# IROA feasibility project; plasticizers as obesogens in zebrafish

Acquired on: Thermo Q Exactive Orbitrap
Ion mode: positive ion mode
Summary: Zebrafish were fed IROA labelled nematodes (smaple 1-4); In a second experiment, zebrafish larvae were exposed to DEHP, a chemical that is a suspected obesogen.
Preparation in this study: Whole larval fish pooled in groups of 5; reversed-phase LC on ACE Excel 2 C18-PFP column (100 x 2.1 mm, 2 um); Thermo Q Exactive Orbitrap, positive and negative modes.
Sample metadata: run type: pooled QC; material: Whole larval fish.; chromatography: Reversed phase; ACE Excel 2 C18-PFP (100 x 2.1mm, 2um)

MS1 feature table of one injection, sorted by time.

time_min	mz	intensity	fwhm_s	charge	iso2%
8.67	82.022	1.8e5	15	-	-
8.68	216.159	5.1e5	2	1	-
8.68	146.054	3.9e5	2	-	-
8.68	209.058	1.9e5	2	1	-
8.68	153.091	6.0e5	2	1	-
8.68	134.546	2.4e5	2	-	-
8.68	107.085	1.5e5	3	-	-
8.69	202.144	1.9e5	3	1	-
8.69	143.106	9.1e5	2	1	-
8.69	125.096	5.8e5	2	1	-
8.69	329.157	4.1e5	2	1	-
8.69	198.209	3.6e5	20	-	-
8.70	110.522	1.3e5	47	-	-
8.70	283.115	2.3e5	3	1	-
8.71	267.120	1.4e5	2	1	-
8.71	70.013	9.9e5	4	-	-
8.72	111.020	1.0e6	19	-	-
8.72	189.065	9.9e5	2	-	-
8.72	139.052	4.2e5	2	-	-
8.73	223.093	6.0e5	3	1	-
8.73	183.101	3.7e5	4	1	-
8.73	363.237	1.8e5	3	1	-
8.73	181.099	1.7e5	2	2	-
8.73	165.091	1.6e5	2	-	-
8.73	246.169	1.5e5	3	-	-
8.73	161.059	2.8e5	2	2	-
8.73	119.086	1.9e5	4	1	-
8.73	243.122	1.7e5	2	1	-
8.74	212.118	5.8e5	2	1	-
8.74	137.096	4.0e5	4	1	-
8.74	195.099	2.1e5	2	1	-
8.74	259.154	1.4e5	2	-	-
8.74	116.071	6.6e5	2	1	-
8.74	190.143	1.5e5	2	-	-
8.75	169.086	4.0e5	3	-	-
8.76	239.127	1.7e5	2	1	-
8.76	150.053	3.4e5	3	2	-
8.76	141.563	3.1e5	3	-	-
8.76	264.180	2.6e5	2	1	-
8.76	138.044	1.9e5	2	-	-
8.76	147.049	1.6e5	2	-	-
8.76	170.996	1.5e5	2	-	-
8.76	257.068	1.4e5	2	-	-
8.77	87.044	1.3e6	2	1	-
8.77	298.096	4.3e5	3	1	-
8.77	257.080	2.4e5	2	1	13
8.77	503.184	1.4e5	2	1	-
8.77	146.117	1.4e5	2	-	-
8.77	155.106	1.1e6	2	1	-
8.77	481.202	6.0e5	2	1	5
8.77	475.184	5.5e5	2	1	5
8.77	263.085	3.2e5	2	1	-
8.77	212.023	3.0e5	2	1	-
8.77	150.568	2.2e5	2	2	-
8.77	157.538	2.0e5	2	2	-
8.77	160.554	1.4e5	2	-	-
8.77	162.076	1.6e5	2	2	-
8.78	208.096	7.0e5	2	1	15
8.78	171.102	4.0e5	3	1	-
8.78	107.049	3.3e5	2	1	-
8.78	111.541	2.9e5	3	-	-
8.78	153.091	2.8e5	3	1	-
8.78	313.060	2.0e5	3	-	-
8.78	166.086	1.5e5	2	-	-
8.79	180.159	1.1e6	3	1	-
8.79	89.060	3.8e5	3	-	-
8.79	107.070	1.2e6	3	1	-
8.79	208.190	3.9e5	3	1	-
8.79	130.562	2.8e5	3	-	-
8.79	142.070	2.4e5	3	-	-
8.79	194.175	2.0e5	3	1	-
8.80	213.160	1.8e5	2	1	-
8.80	156.042	1.8e5	24	-	-
8.80	88.023	4.7e5	25	-	-
8.80	84.960	1.8e5	27	-	-
8.80	139.018	1.6e5	47	-	-
8.81	404.556	2.4e5	5	3	-
8.81	319.128	3.4e5	2	1	-
8.83	89.507	2.0e5	2	-	-
8.83	110.020	1.4e6	93	-	-
8.83	155.106	1.1e6	2	1	-
8.83	137.096	3.6e5	3	1	-
8.83	147.062	2.1e5	2	-	-
8.83	82.537	5.5e5	26	-	-
8.83	146.059	1.8e5	2	-	-
8.83	119.086	1.6e5	2	-	-
8.84	329.157	4.5e5	2	1	-
8.84	183.101	1.7e5	3	1	-
8.84	209.117	1.4e5	5	-	-
8.84	168.541	3.8e5	2	2	-
8.84	180.049	3.5e5	2	2	-
8.84	159.536	2.3e5	2	2	-
8.84	279.083	1.9e5	2	1	-
8.84	313.162	1.8e5	3	1	-
8.86	153.091	6.2e5	3	1	-
8.86	235.093	3.1e5	3	1	-
8.86	230.138	1.3e5	3	-	-
8.86	285.130	1.5e5	3	1	-
8.87	89.507	1.9e5	4	-	-
8.87	251.125	1.5e5	4	1	-
